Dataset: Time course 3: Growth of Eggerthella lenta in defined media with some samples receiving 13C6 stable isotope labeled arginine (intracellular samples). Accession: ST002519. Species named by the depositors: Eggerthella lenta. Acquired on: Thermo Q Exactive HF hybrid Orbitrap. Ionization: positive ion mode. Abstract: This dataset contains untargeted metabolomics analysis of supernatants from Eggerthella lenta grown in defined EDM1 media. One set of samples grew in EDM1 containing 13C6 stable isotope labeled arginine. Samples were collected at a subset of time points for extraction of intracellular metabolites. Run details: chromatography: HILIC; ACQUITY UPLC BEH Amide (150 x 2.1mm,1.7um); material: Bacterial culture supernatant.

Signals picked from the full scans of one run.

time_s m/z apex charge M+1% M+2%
487 198.196 6.4e4 - - -
487 234.115 5.4e4 - - -
488 214.151 2.4e5 - - -
488 198.177 2.3e5 - - -
488 136.022 5.6e4 - - -
488 116.066 4.6e4 - - -
489 73.076 1.7e5 - - -
489 159.969 9.5e4 - - -
489 77.039 6.9e5 - - -
489 74.060 4.5e5 - - -
489 199.131 3.4e5 - - -
489 145.170 1.1e5 - - -
490 163.054 7.8e5 - - -
490 215.043 2.0e5 - - -
490 132.066 1.6e5 - - -
490 238.074 1.3e5 - - -
490 177.069 1.0e5 - - -
491 189.124 5.6e5 - - -
491 293.044 2.6e5 - - -
491 158.021 1.6e5 - - -
491 204.991 1.5e5 - - -
491 232.141 1.2e5 - - -
491 296.145 1.1e5 - - -
491 248.009 8.9e4 - - -
491 200.092 8.8e4 - - -
491 214.123 7.7e4 - - -
491 118.067 6.7e4 - - -
491 203.983 6.7e4 - - -
492 304.036 8.3e5 1 13 -
492 112.087 7.6e5 1 8 -
492 333.148 3.9e5 - - -
492 433.076 2.1e5 - - -
492 120.438 2.0e5 - - -
492 119.695 1.9e5 - - -
492 95.061 1.7e5 - - -
492 98.060 1.5e5 - - -
492 97.076 1.3e5 - - -
492 192.102 1.2e5 - - -
492 75.057 1.1e5 - - -
492 85.029 1.1e5 - - -
492 530.152 1.1e5 - - -
492 125.071 1.1e5 - - -
492 197.090 9.8e4 - - -
492 217.098 7.6e4 - - -
492 585.079 7.0e4 - - -
492 78.042 6.7e4 - - -
492 411.094 5.8e5 - - -
492 412.102 3.6e5 1 14 47
492 120.436 2.7e5 - - -
492 119.697 2.4e5 - - -
493 265.031 5.6e5 - - -
493 434.084 3.3e5 1 17 44
493 315.025 1.7e5 - - -
493 146.081 1.5e5 - - -
493 228.197 1.5e5 - - -
493 224.059 1.2e5 - - -
493 292.035 1.1e5 - - -
493 182.165 9.5e4 - - -
493 148.043 9.1e4 - - -
493 438.079 8.5e4 - - -
493 228.105 8.2e4 - - -
493 116.065 8.0e4 - - -
493 174.128 6.1e4 - - -
493 607.060 5.0e4 - - -
493 171.113 4.8e4 - - -
493 416.098 4.7e4 - - -
494 182.081 4.3e5 1 13 -
494 249.017 1.6e5 - - -
494 456.065 8.3e4 - - -
494 158.093 7.0e4 - - -
494 343.212 4.7e4 - - -
494 129.066 6.9e5 - - -
494 214.146 2.9e5 - - -
494 184.072 1.0e5 - - -
494 175.119 8.0e4 - - -
494 116.076 7.9e4 - - -
494 172.153 5.9e4 - - -
495 77.039 6.4e5 - - -
495 169.058 2.8e5 - - -
495 214.030 2.7e5 - - -
495 147.077 2.4e5 - - -
495 196.159 1.9e5 - - -
495 234.104 6.4e4 - - -
495 219.048 6.0e4 - - -
495 114.128 4.9e4 - - -
495 104.053 4.6e4 - - -
496 199.069 6.4e5 - - -
496 120.081 5.1e5 - - -
496 164.030 3.8e5 1 6 -
496 122.081 1.7e5 - - -
496 129.102 1.2e5 - - -
496 101.079 1.2e5 - - -
496 200.192 8.3e4 - - -
496 280.202 8.1e4 - - -
496 214.054 7.3e4 - - -
496 198.196 7.0e4 - - -
496 196.119 6.8e4 - - -
496 155.118 5.7e4 - - -
496 141.102 5.1e4 - - -
496 161.092 1.3e5 - - -
